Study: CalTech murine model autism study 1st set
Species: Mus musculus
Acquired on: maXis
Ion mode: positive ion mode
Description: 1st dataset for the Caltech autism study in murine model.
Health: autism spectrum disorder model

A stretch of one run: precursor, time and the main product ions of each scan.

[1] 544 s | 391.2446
81.068(11)
184.074(100)
207.034(17)
208.031(16)
223.066(20)
224.055(11)
225.043(23)
226.062(10)
389.244(12)
391.245(75)

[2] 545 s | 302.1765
124.999(38)
166.059(24)
180.960(19)
184.075(73)
185.075(24)
240.034(21)
240.099(72)
280.855(17)
282.161(86)
291.173(100)

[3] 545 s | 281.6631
86.099(16)
104.107(35)
118.919(21)
125.003(18)
130.030(17)
136.930(26)
150.025(17)
166.060(16)
184.074(54)
240.097(100)

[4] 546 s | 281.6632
112.994(11)
118.920(14)
124.999(36)
141.032(11)
163.081(13)
181.026(11)
184.072(100)
193.967(11)
227.099(14)
240.099(79)

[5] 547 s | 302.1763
88.042(30)
161.100(20)
184.083(23)
240.099(73)
241.107(23)
267.269(32)
282.164(35)
291.169(100)
300.131(23)
300.181(21)

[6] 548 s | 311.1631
95.085(21)
110.102(14)
173.971(16)
232.878(19)
237.090(14)
240.099(100)
268.269(14)
274.014(21)
291.171(14)
309.086(17)

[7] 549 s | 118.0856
106.021(3)
118.085(100)

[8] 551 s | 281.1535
118.919(100)
120.920(16)
136.936(14)
154.939(22)
172.954(23)
192.960(49)
210.968(63)
247.245(15)
252.088(24)
270.149(20)

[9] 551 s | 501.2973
136.931(9)
195.004(9)
341.306(23)
364.972(8)
443.250(14)
461.263(100)
462.266(13)
477.231(12)
479.780(9)
501.296(35)

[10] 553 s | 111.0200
77.998(22)
78.997(20)
83.996(30)
87.004(54)
88.004(68)
89.001(27)
97.010(100)
98.011(18)
99.014(36)
100.010(20)

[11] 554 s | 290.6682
83.085(81)
104.106(100)
141.031(58)
180.007(58)
226.063(64)
240.102(72)
265.909(87)
276.980(58)
282.076(57)
289.127(87)

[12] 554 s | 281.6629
104.106(97)
112.990(19)
118.920(26)
136.937(23)
162.942(31)
180.958(21)
184.074(100)
210.965(35)
224.098(21)
240.098(56)

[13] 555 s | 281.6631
86.097(23)
104.108(66)
112.990(33)
118.920(43)
136.931(33)
167.043(33)
184.075(100)
198.965(21)
240.101(26)
254.990(22)

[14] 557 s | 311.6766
95.087(39)
109.100(46)
231.932(45)
240.095(85)
255.999(49)
267.265(42)
290.151(42)
291.139(42)
291.168(98)
309.165(100)

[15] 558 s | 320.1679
154.937(46)
167.048(49)
184.071(46)
189.170(46)
214.938(47)
243.114(46)
272.168(44)
291.165(100)
303.185(46)
316.027(42)

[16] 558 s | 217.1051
118.083(6)
121.109(8)
124.919(8)
133.924(8)
176.961(4)
185.069(9)
190.122(4)
195.039(9)
196.110(14)
217.105(100)

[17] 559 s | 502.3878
93.070(4)
121.101(5)
133.079(5)
184.077(5)
337.675(5)
392.914(5)
397.064(5)
411.105(6)
441.123(6)
502.392(100)

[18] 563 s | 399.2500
163.156(6)
235.071(6)
291.974(7)
335.193(7)
372.238(12)
383.309(7)
396.756(11)
397.328(6)
397.388(6)
399.249(100)

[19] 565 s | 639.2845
136.934(10)
184.073(25)
185.073(6)
316.995(10)
459.212(12)
460.127(5)
477.228(20)
478.225(9)
479.231(6)
639.282(100)

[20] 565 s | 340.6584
95.084(23)
98.069(16)
136.931(29)
164.907(22)
192.959(18)
237.028(29)
267.267(21)
320.143(78)
329.148(100)
338.156(28)

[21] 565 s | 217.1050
93.070(7)
130.996(7)
132.087(11)
133.958(6)
177.106(8)
194.968(8)
196.112(28)
196.941(9)
205.123(23)
217.104(100)

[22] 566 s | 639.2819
124.998(10)
136.071(4)
184.072(100)
185.075(5)
210.967(5)
459.220(7)
459.801(4)
477.231(10)
636.430(13)
639.283(68)

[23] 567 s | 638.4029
125.001(5)
184.073(100)
185.071(5)
186.078(5)
192.959(4)
391.034(4)
477.227(7)
478.235(4)
636.420(16)
638.406(59)

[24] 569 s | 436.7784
95.949(6)
125.000(9)
163.014(9)
180.959(9)
184.075(7)
341.238(6)
367.194(100)
368.196(23)
425.070(6)
436.780(36)

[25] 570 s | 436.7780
155.010(11)
184.074(12)
295.136(10)
331.131(8)
341.229(9)
367.194(100)
368.193(26)
369.196(9)
434.331(11)
436.777(81)

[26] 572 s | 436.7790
86.096(14)
162.945(7)
173.022(9)
184.074(6)
341.236(9)
367.195(100)
368.198(29)
369.198(6)
419.269(7)
436.784(33)

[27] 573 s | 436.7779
119.017(7)
124.999(12)
163.016(13)
227.062(6)
359.249(7)
367.195(100)
368.196(20)
391.218(6)
419.259(6)
436.778(31)

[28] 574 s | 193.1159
118.968(32)
130.999(36)
131.082(23)
132.968(30)
133.085(25)
135.040(35)
146.991(32)
150.115(27)
168.970(24)
193.116(100)

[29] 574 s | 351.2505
231.148(3)
294.182(2)
295.188(1)
311.193(1)
329.200(2)
348.743(2)
349.175(2)
349.246(14)
349.740(2)
351.251(100)

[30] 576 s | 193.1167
107.090(45)
113.994(45)
130.958(44)
130.999(58)
135.045(100)
145.099(50)
164.962(52)
168.979(75)
177.983(53)
193.114(98)
